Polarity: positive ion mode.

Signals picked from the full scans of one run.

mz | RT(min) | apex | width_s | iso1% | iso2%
522.291 | 11.76 | 5.9e1 | 11 | 38 | 9
1103.817 | 11.76 | 1.2e1 | 10 | - | -
113.967 | 11.77 | 4.6e1 | 43 | - | -
241.888 | 11.77 | 1.5e1 | 3 | - | -
154.996 | 11.78 | 1.6e1 | 4 | - | -
454.298 | 11.80 | 1.6e1 | 5 | - | -
145.958 | 11.80 | 1.4e1 | 3 | - | -
184.990 | 11.80 | 3.5e1 | 20 | - | -
496.346 | 11.83 | 5.5e1 | 5 | - | -
186.965 | 11.83 | 3.8e1 | 8 | - | -
143.966 | 11.84 | 2.9e1 | 13 | - | -
497.341 | 11.85 | 1.8e1 | 6 | - | -
141.001 | 11.86 | 2.3e1 | 10 | - | -
111.984 | 11.86 | 1.2e1 | 3 | - | -
128.954 | 11.87 | 2.7e1 | 12 | - | -
186.989 | 11.90 | 1.9e1 | 3 | - | -
496.346 | 11.91 | 3.4e1 | 5 | - | -
112.519 | 11.91 | 1.8e1 | 14 | - | -
101.072 | 11.91 | 1.2e1 | 13 | - | -
471.256 | 11.91 | 3.3e1 | 6 | - | -
433.239 | 11.92 | 2.5e1 | 3 | - | -
165.994 | 11.92 | 1.3e1 | 11 | - | -
139.991 | 11.93 | 4.2e1 | 15 | - | -
572.444 | 11.94 | 2.7e1 | 8 | - | -
529.263 | 11.94 | 1.4e1 | 7 | - | -
616.460 | 11.97 | 1.9e1 | 9 | - | -
511.385 | 11.97 | 1.4e1 | 2 | - | -
529.422 | 11.97 | 1.2e1 | 6 | - | -
243.887 | 11.98 | 1.6e1 | 4 | - | -
137.969 | 11.98 | 1.2e1 | 9 | - | -
484.386 | 11.99 | 4.1e1 | 5 | 35 | -
433.245 | 11.99 | 2.8e1 | 3 | - | -
101.508 | 11.99 | 1.3e1 | 6 | - | -
158.967 | 12.00 | 5.6e1 | 40 | 18 | -
130.972 | 12.00 | 2.7e1 | 5 | - | -
467.370 | 12.00 | 1.7e1 | 5 | - | -
445.315 | 12.01 | 5.0e1 | 4 | - | -
484.396 | 12.01 | 5.0e1 | 6 | - | -
425.367 | 12.01 | 1.2e1 | 5 | - | -
401.290 | 12.02 | 5.9e1 | 10 | - | -
379.315 | 12.02 | 5.0e1 | 9 | - | -
139.993 | 12.02 | 4.7e1 | 4 | - | -
141.962 | 12.02 | 2.8e1 | 7 | - | -
396.337 | 12.02 | 4.6e1 | 8 | - | -
528.412 | 12.02 | 3.2e1 | 7 | - | -
454.379 | 12.02 | 2.6e1 | 5 | - | -
489.350 | 12.02 | 2.4e1 | 5 | - | -
322.304 | 12.02 | 2.1e1 | 4 | - | -
358.268 | 12.02 | 1.3e1 | 4 | - | -
512.411 | 12.02 | 1.2e1 | 6 | - | -
145.959 | 12.03 | 1.3e1 | 4 | - | -
128.956 | 12.04 | 2.3e1 | 20 | - | -
380.342 | 12.05 | 6.0e1 | 7 | - | -
423.333 | 12.05 | 1.8e1 | 3 | - | -
349.290 | 12.05 | 1.7e1 | 4 | - | -
410.356 | 12.06 | 4.4e1 | 8 | - | -
186.965 | 12.06 | 3.8e1 | 7 | - | -
445.314 | 12.07 | 3.0e1 | 4 | - | -
112.519 | 12.07 | 2.2e1 | 7 | - | -
484.385 | 12.08 | 4.3e1 | 5 | - | -
424.361 | 12.08 | 4.1e1 | 11 | - | -
143.964 | 12.08 | 3.5e1 | 10 | - | -
223.998 | 12.08 | 1.6e1 | 6 | - | -
277.185 | 12.10 | 2.6e1 | 7 | - | -
485.396 | 12.10 | 1.8e1 | 4 | - | -
113.018 | 12.11 | 2.1e1 | 13 | - | -
101.076 | 12.11 | 1.3e1 | 8 | - | -
498.361 | 12.12 | 3.8e1 | 9 | - | -
424.367 | 12.12 | 3.7e1 | 11 | - | -
115.966 | 12.12 | 2.9e1 | 23 | - | -
117.965 | 12.12 | 1.6e1 | 4 | - | -
352.313 | 12.12 | 1.4e1 | 3 | - | -
141.000 | 12.14 | 2.0e1 | 8 | - | -
580.296 | 12.16 | 1.4e1 | 7 | - | -
394.359 | 12.18 | 1.8e1 | 5 | - | -
597.311 | 12.19 | 1.7e1 | 7 | - | -
579.305 | 12.20 | 4.6e1 | 9 | - | -
241.889 | 12.21 | 1.5e1 | 5 | - | -
112.522 | 12.23 | 1.6e1 | 4 | - | -
142.997 | 12.23 | 1.4e1 | 2 | - | -
165.991 | 12.24 | 1.4e1 | 12 | - | -
139.992 | 12.24 | 5.6e1 | 10 | - | -
186.966 | 12.24 | 2.8e1 | 4 | - | -
335.274 | 12.24 | 2.2e1 | 5 | - | -
277.207 | 12.24 | 1.7e1 | 4 | - | -
141.962 | 12.26 | 3.0e1 | 4 | - | -
141.987 | 12.27 | 2.6e1 | 3 | - | -
349.292 | 12.28 | 1.1e1 | 4 | - | -
139.993 | 12.30 | 5.8e1 | 8 | - | -
101.075 | 12.30 | 1.5e1 | 5 | - | -
415.228 | 12.31 | 1.5e1 | 11 | - | -
184.991 | 12.32 | 3.4e1 | 24 | - | -
141.001 | 12.32 | 2.5e1 | 11 | - | -
137.969 | 12.35 | 1.4e1 | 11 | - | -
141.990 | 12.36 | 2.1e1 | 3 | - | -
335.264 | 12.37 | 3.8e1 | 6 | - | -
241.885 | 12.37 | 1.9e1 | 5 | - | -
165.993 | 12.37 | 1.6e1 | 4 | - | -
113.967 | 12.38 | 4.6e1 | 25 | - | -
145.957 | 12.40 | 1.9e1 | 10 | - | -
138.979 | 12.40 | 1.2e1 | 8 | - | -
112.520 | 12.41 | 2.4e1 | 14 | - | -
128.954 | 12.41 | 1.9e1 | 18 | - | -
114.018 | 12.41 | 1.3e1 | 4 | - | -
335.269 | 12.42 | 4.7e1 | 7 | - | -
141.965 | 12.43 | 3.3e1 | 9 | - | -
184.987 | 12.43 | 3.2e1 | 6 | - | -
156.998 | 12.43 | 1.4e1 | 4 | - | -
480.309 | 12.46 | 2.3e1 | 6 | - | -
165.993 | 12.46 | 1.6e1 | 3 | - | -
145.955 | 12.48 | 1.7e1 | 5 | - | -
111.985 | 12.48 | 1.1e1 | 4 | - | -
137.965 | 12.52 | 1.2e1 | 6 | - | -
182.969 | 12.52 | 3.5e1 | 4 | - | -
158.007 | 12.52 | 1.8e1 | 10 | - | -
243.889 | 12.52 | 1.4e1 | 10 | - | -
186.975 | 12.53 | 3.4e1 | 3 | - | -
143.965 | 12.54 | 4.2e1 | 12 | - | -
140.997 | 12.55 | 2.9e1 | 18 | - | -
241.890 | 12.55 | 2.6e1 | 6 | - | -
556.458 | 12.56 | 1.4e1 | 3 | - | -
223.991 | 12.57 | 1.3e1 | 5 | - | -
110.020 | 12.58 | 3.6e1 | 65 | - | -
140.960 | 12.58 | 1.1e1 | 4 | - | -
141.001 | 12.59 | 2.8e1 | 13 | - | -
182.975 | 12.60 | 2.9e1 | 5 | - | -
130.972 | 12.60 | 1.6e1 | 6 | - | -
523.373 | 12.61 | 2.3e1 | 3 | - | -
158.010 | 12.61 | 1.5e1 | 6 | - | -
468.402 | 12.62 | 1.6e1 | 6 | - | -
156.994 | 12.63 | 1.8e1 | 4 | - | -
149.025 | 12.63 | 2.8e1 | 11 | - | -
101.072 | 12.63 | 1.4e1 | 4 | - | -
182.967 | 12.64 | 3.1e1 | 7 | - | -
128.955 | 12.64 | 2.1e1 | 20 | - | -
313.909 | 12.64 | 1.5e1 | 2 | - | -
340.363 | 12.65 | 2.3e1 | 7 | - | -
473.357 | 12.65 | 1.5e1 | 4 | - | -
113.970 | 12.66 | 2.3e1 | 4 | - | -
512.419 | 12.66 | 2.1e1 | 5 | 38 | -
144.987 | 12.66 | 1.5e1 | 6 | - | -
137.966 | 12.66 | 1.2e1 | 5 | - | -
429.328 | 12.66 | 1.2e1 | 6 | - | -
158.969 | 12.67 | 4.9e1 | 10 | - | -
115.967 | 12.67 | 3.2e1 | 40 | - | -
184.991 | 12.68 | 4.9e1 | 27 | - | -
101.068 | 12.68 | 1.2e1 | 5 | - | -
243.889 | 12.70 | 2.2e1 | 7 | - | -
158.005 | 12.71 | 1.6e1 | 5 | - | -
588.375 | 12.72 | 1.1e1 | 2 | - | -
145.959 | 12.74 | 1.6e1 | 7 | - | -
142.991 | 12.74 | 1.5e1 | 13 | - | -
165.988 | 12.75 | 1.6e1 | 10 | - | -
113.020 | 12.76 | 2.7e1 | 8 | - | -
137.973 | 12.76 | 1.6e1 | 6 | - | -
154.976 | 12.77 | 1.9e1 | 10 | - | -
158.966 | 12.79 | 4.2e1 | 9 | - | -
141.989 | 12.79 | 2.4e1 | 6 | - | -
341.368 | 12.80 | 1.2e1 | 3 | - | -
141.965 | 12.81 | 4.0e1 | 5 | - | -
429.321 | 12.81 | 2.4e1 | 14 | - | -
101.510 | 12.81 | 1.3e1 | 8 | - | -
117.967 | 12.82 | 1.5e1 | 7 | - | -
112.963 | 12.83 | 1.2e1 | 5 | - | -
165.996 | 12.84 | 1.8e1 | 3 | - | -
145.956 | 12.84 | 1.9e1 | 5 | - | -
154.982 | 12.84 | 1.7e1 | 6 | - | -
117.962 | 12.84 | 1.5e1 | 8 | - | -
424.369 | 12.84 | 1.4e1 | 4 | - | -
113.019 | 12.85 | 2.1e1 | 4 | - | -
158.006 | 12.85 | 1.4e1 | 8 | - | -
100.014 | 12.86 | 2.0e1 | 22 | - | -
335.266 | 12.86 | 1.7e1 | 8 | - | -
184.994 | 12.87 | 5.0e1 | 6 | - | -
130.972 | 12.89 | 1.1e1 | 5 | - | -
115.969 | 12.90 | 2.6e1 | 4 | - | -
137.968 | 12.90 | 1.4e1 | 8 | - | -
363.319 | 12.90 | 1.6e1 | 13 | - | -
145.961 | 12.91 | 2.0e1 | 4 | - | -
101.508 | 12.92 | 1.2e1 | 3 | - | -
182.968 | 12.93 | 3.1e1 | 7 | - | -
565.211 | 12.93 | 2.1e1 | 5 | - | -
224.001 | 12.93 | 1.4e1 | 3 | - | -
101.011 | 12.93 | 1.2e1 | 6 | - | -
141.990 | 12.94 | 3.5e1 | 5 | - | -
154.973 | 12.94 | 2.0e1 | 5 | - | -
223.994 | 12.94 | 1.8e1 | 10 | - | -
563.213 | 12.94 | 1.5e1 | 7 | - | -
338.283 | 12.95 | 5.0e1 | 8 | - | -
567.221 | 12.95 | 1.4e1 | 6 | - | -
531.277 | 12.95 | 3.0e1 | 9 | - | -
491.282 | 12.96 | 3.3e1 | 4 | - | -
115.970 | 12.97 | 2.5e1 | 6 | - | -
141.001 | 12.97 | 2.2e1 | 4 | - | -
241.890 | 12.97 | 2.0e1 | 11 | - | -
465.723 | 12.97 | 1.7e1 | 5 | - | -
429.328 | 12.98 | 2.0e1 | 3 | - | -
550.428 | 12.98 | 1.2e1 | 5 | - | -
364.334 | 12.98 | 1.2e1 | 7 | - | -
711.481 | 13.00 | 2.8e1 | 4 | - | -
113.967 | 13.01 | 3.2e1 | 30 | - | -
340.363 | 13.01 | 5.6e1 | 36 | - | -
184.991 | 13.03 | 4.5e1 | 8 | - | -
243.891 | 13.03 | 2.7e1 | 16 | - | -
895.515 | 13.05 | 1.7e1 | 14 | - | -
114.016 | 13.06 | 1.2e1 | 5 | - | -
873.537 | 13.06 | 3.1e1 | 5 | 52 | -
549.419 | 13.07 | 2.7e1 | 7 | - | -
101.075 | 13.07 | 1.8e1 | 18 | - | -
711.480 | 13.08 | 4.0e1 | 2 | - | -
890.557 | 13.08 | 2.4e1 | 4 | - | -
243.886 | 13.08 | 2.1e1 | 5 | - | -
165.993 | 13.08 | 1.6e1 | 3 | - | -
466.222 | 13.08 | 1.6e1 | 11 | 50 | -
896.525 | 13.08 | 1.2e1 | 4 | - | -
531.409 | 13.09 | 4.8e1 | 3 | - | -
340.358 | 13.10 | 5.1e1 | 4 | - | -
143.965 | 13.10 | 4.7e1 | 17 | - | -
158.970 | 13.10 | 3.2e1 | 4 | - | -
113.018 | 13.10 | 3.1e1 | 43 | - | -
243.896 | 13.10 | 3.0e1 | 4 | - | -
532.402 | 13.10 | 2.1e1 | 6 | - | -
117.964 | 13.10 | 1.3e1 | 11 | - | -
140.999 | 13.11 | 4.1e1 | 8 | - | -
186.989 | 13.11 | 2.5e1 | 4 | - | -
353.273 | 13.12 | 2.3e1 | 4 | - | -
138.982 | 13.12 | 1.3e1 | 7 | - | -
144.986 | 13.12 | 1.3e1 | 7 | - | -
101.012 | 13.13 | 1.1e1 | 4 | - | -
531.397 | 13.14 | 2.5e1 | 4 | - | -
145.962 | 13.14 | 1.9e1 | 6 | - | -
245.889 | 13.14 | 1.5e1 | 2 | - | -
100.016 | 13.14 | 1.5e1 | 3 | - | -
137.967 | 13.14 | 1.3e1 | 10 | - | -
165.992 | 13.15 | 2.5e1 | 4 | - | -
145.958 | 13.17 | 2.3e1 | 10 | - | -
465.219 | 13.17 | 1.5e1 | 6 | - | -
890.561 | 13.17 | 1.1e1 | 3 | - | -
101.509 | 13.17 | 1.1e1 | 3 | - | -
154.978 | 13.18 | 1.7e1 | 4 | - | -
184.994 | 13.19 | 4.4e1 | 8 | - | -
141.990 | 13.19 | 2.9e1 | 11 | - | -
158.967 | 13.21 | 3.1e1 | 3 | - | -
338.286 | 13.21 | 1.7e1 | 2 | - | -
526.438 | 13.21 | 1.2e1 | 3 | - | -
182.969 | 13.22 | 3.0e1 | 9 | - | -
353.278 | 13.22 | 1.4e1 | 6 | - | -
186.978 | 13.23 | 3.4e1 | 7 | - | -
165.996 | 13.23 | 1.9e1 | 8 | - | -
142.994 | 13.23 | 1.5e1 | 4 | - | -
128.957 | 13.24 | 1.1e1 | 7 | - | -
284.916 | 13.26 | 1.7e1 | 4 | - | -
245.888 | 13.27 | 1.3e1 | 7 | - | -
417.246 | 13.28 | 3.5e1 | 10 | - | -
138.981 | 13.28 | 1.7e1 | 5 | - | -
487.339 | 13.28 | 1.4e1 | 3 | - | -
144.991 | 13.28 | 1.3e1 | 4 | - | -
140.999 | 13.30 | 3.3e1 | 33 | - | -
113.968 | 13.30 | 2.9e1 | 9 | - | -
491.173 | 13.30 | 1.7e1 | 3 | - | -
101.072 | 13.31 | 2.0e1 | 3 | - | -
263.245 | 13.31 | 1.7e1 | 2 | - | -
158.969 | 13.32 | 2.9e1 | 12 | - | -
184.989 | 13.33 | 4.5e1 | 7 | - | -
158.965 | 13.33 | 3.3e1 | 8 | - | -
353.276 | 13.33 | 2.4e1 | 7 | - | -
145.955 | 13.33 | 1.6e1 | 5 | - | -
337.283 | 13.34 | 5.7e1 | 8 | - | -
141.987 | 13.34 | 3.5e1 | 5 | - | -
435.263 | 13.34 | 1.5e1 | 6 | - | -
142.990 | 13.34 | 1.5e1 | 4 | - | -
101.074 | 13.34 | 1.5e1 | 3 | - | -
526.435 | 13.34 | 1.2e1 | 6 | - | -
182.971 | 13.36 | 2.9e1 | 4 | - | -
284.916 | 13.36 | 1.7e1 | 3 | - | -
154.973 | 13.38 | 1.6e1 | 4 | - | -
143.964 | 13.39 | 5.3e1 | 15 | - | -
186.984 | 13.41 | 2.1e1 | 4 | - | -
223.995 | 13.43 | 1.8e1 | 3 | - | -
141.966 | 13.44 | 3.4e1 | 6 | - | -
241.889 | 13.44 | 1.9e1 | 3 | - | -
142.994 | 13.44 | 1.5e1 | 2 | - | -
338.278 | 13.45 | 1.5e1 | 7 | - | -
158.009 | 13.45 | 1.3e1 | 8 | - | -
125.970 | 13.45 | 1.2e1 | 6 | - | -
241.893 | 13.46 | 1.9e1 | 4 | - | -
113.970 | 13.46 | 1.8e1 | 7 | - | -
186.979 | 13.47 | 2.9e1 | 3 | - | -
141.984 | 13.48 | 4.0e1 | 6 | - | -
184.990 | 13.50 | 5.2e1 | 8 | - | -
142.997 | 13.50 | 1.6e1 | 7 | - | -
243.892 | 13.50 | 3.3e1 | 10 | - | -
117.965 | 13.50 | 1.5e1 | 12 | - | -
101.074 | 13.50 | 1.5e1 | 8 | - | -
153.962 | 13.50 | 1.2e1 | 4 | - | -
144.984 | 13.51 | 1.2e1 | 5 | - | -
337.277 | 13.53 | 4.0e1 | 5 | - | -
313.918 | 13.53 | 1.2e1 | 4 | - | -
537.198 | 13.54 | 2.6e1 | 6 | - | -
141.959 | 13.54 | 2.6e1 | 2 | - | -
165.994 | 13.54 | 1.7e1 | 6 | - | -
438.392 | 13.54 | 1.3e1 | 4 | - | -
357.260 | 13.54 | 1.1e1 | 2 | - | -
143.961 | 13.55 | 4.0e1 | 4 | - | -
245.888 | 13.55 | 1.9e1 | 15 | - | -
639.125 | 13.56 | 2.0e1 | 7 | - | -
506.257 | 13.56 | 2.7e1 | 4 | - | -
509.300 | 13.56 | 2.0e1 | 4 | - | -
184.992 | 13.57 | 5.0e1 | 4 | - | -
484.280 | 13.57 | 2.8e1 | 11 | - | -
115.967 | 13.58 | 2.6e1 | 9 | - | -
473.264 | 13.58 | 2.2e1 | 6 | - | -
966.546 | 13.59 | 2.8e1 | 9 | - | -
1021.456 | 13.59 | 2.0e1 | 5 | - | -
271.604 | 13.59 | 1.1e1 | 6 | - | -
290.616 | 13.60 | 5.0e1 | 12 | - | -
137.965 | 13.60 | 1.5e1 | 6 | - | -
269.102 | 13.60 | 1.2e1 | 8 | - | -
491.282 | 13.61 | 3.6e1 | 13 | - | -
966.563 | 13.61 | 2.5e1 | 6 | 56 | -
142.988 | 13.61 | 1.3e1 | 3 | - | -
128.952 | 13.61 | 1.2e1 | 2 | - | -
790.584 | 13.61 | 1.1e1 | 4 | - | -
141.989 | 13.61 | 3.3e1 | 5 | - | -
271.097 | 13.61 | 3.2e1 | 8 | - | -
536.185 | 13.61 | 2.4e1 | 7 | - | -
1021.475 | 13.61 | 1.8e1 | 6 | - | -
521.235 | 13.61 | 1.8e1 | 7 | - | -
580.221 | 13.61 | 1.5e1 | 5 | - | -
144.980 | 13.61 | 1.3e1 | 6 | - | -
117.963 | 13.61 | 1.3e1 | 7 | - | -
511.235 | 13.63 | 2.5e1 | 7 | - | -
141.958 | 13.63 | 1.9e1 | 5 | - | -
338.293 | 13.63 | 1.1e1 | 5 | - | -
448.261 | 13.64 | 5.4e1 | 4 | - | -
578.198 | 13.64 | 1.6e1 | 7 | - | -
291.113 | 13.64 | 1.4e1 | 6 | - | -
543.185 | 13.64 | 1.4e1 | 5 | - | -
449.274 | 13.64 | 1.1e1 | 5 | - | -
271.102 | 13.65 | 2.5e1 | 7 | - | -
511.744 | 13.65 | 1.5e1 | 4 | - | -
834.624 | 13.65 | 1.4e1 | 5 | - | -
337.276 | 13.66 | 3.2e1 | 7 | - | -
145.959 | 13.67 | 2.2e1 | 11 | - | -
542.203 | 13.67 | 1.7e1 | 5 | - | -
448.269 | 13.67 | 3.4e1 | 4 | - | -
101.072 | 13.68 | 2.2e1 | 11 | - | -
537.185 | 13.69 | 2.7e1 | 4 | - | -
143.963 | 13.71 | 5.5e1 | 5 | - | -
115.967 | 13.71 | 3.2e1 | 5 | - | -
245.888 | 13.71 | 1.7e1 | 4 | - | -
256.923 | 13.73 | 1.2e1 | 8 | - | -
336.338 | 13.75 | 1.7e1 | 6 | - | -
834.619 | 13.75 | 1.6e1 | 7 | - | -
143.965 | 13.76 | 5.8e1 | 21 | - | -
158.969 | 13.76 | 2.2e1 | 7 | - | -
113.967 | 13.76 | 2.1e1 | 8 | - | -
241.892 | 13.77 | 1.9e1 | 9 | - | -
113.018 | 13.78 | 3.2e1 | 10 | - | -
144.990 | 13.78 | 1.2e1 | 3 | - | -
101.507 | 13.78 | 1.3e1 | 5 | - | -
142.994 | 13.79 | 1.7e1 | 12 | - | -
337.285 | 13.80 | 2.0e1 | 4 | - | -
138.980 | 13.80 | 1.2e1 | 8 | - | -
243.890 | 13.81 | 4.1e1 | 18 | - | -
113.968 | 13.81 | 1.7e1 | 4 | - | -
790.603 | 13.81 | 1.6e1 | 12 | - | -
377.328 | 13.81 | 1.1e1 | 9 | - | -
154.977 | 13.82 | 1.5e1 | 10 | - | -
243.893 | 13.83 | 4.1e1 | 4 | - | -
245.884 | 13.83 | 2.0e1 | 5 | - | -
101.511 | 13.83 | 1.3e1 | 3 | - | -
110.021 | 13.83 | 2.6e1 | 8 | - | -
408.370 | 13.85 | 1.3e1 | 6 | - | -
101.012 | 13.85 | 1.2e1 | 7 | - | -
141.959 | 13.86 | 1.9e1 | 6 | - | -
117.962 | 13.86 | 1.1e1 | 4 | - | -
182.969 | 13.87 | 3.0e1 | 19 | - | -
158.967 | 13.88 | 2.2e1 | 8 | - | -
241.889 | 13.89 | 2.2e1 | 7 | - | -
115.968 | 13.89 | 3.7e1 | 17 | - | -
101.508 | 13.89 | 1.2e1 | 6 | - | -
113.018 | 13.90 | 3.8e1 | 13 | - | -
245.887 | 13.90 | 2.0e1 | 3 | - | -
487.361 | 13.90 | 1.3e1 | 4 | - | -
145.960 | 13.91 | 2.5e1 | 8 | - | -
165.992 | 13.91 | 2.1e1 | 5 | - | -
311.263 | 13.91 | 1.8e1 | 5 | - | -
117.966 | 13.91 | 1.5e1 | 11 | - | -
113.967 | 13.93 | 2.0e1 | 16 | - | -
286.906 | 13.93 | 1.3e1 | 6 | - | -
186.984 | 13.94 | 3.4e1 | 3 | - | -
746.574 | 13.94 | 1.1e1 | 3 | - | -
137.967 | 13.94 | 1.2e1 | 10 | - | -
144.984 | 13.95 | 2.1e1 | 4 | - | -
145.957 | 13.97 | 2.4e1 | 10 | - | -
101.074 | 13.97 | 1.6e1 | 6 | - | -
839.568 | 13.99 | 1.2e1 | 3 | - | -
570.448 | 13.99 | 1.1e1 | 5 | - | -
834.608 | 14.00 | 1.4e1 | 8 | - | -
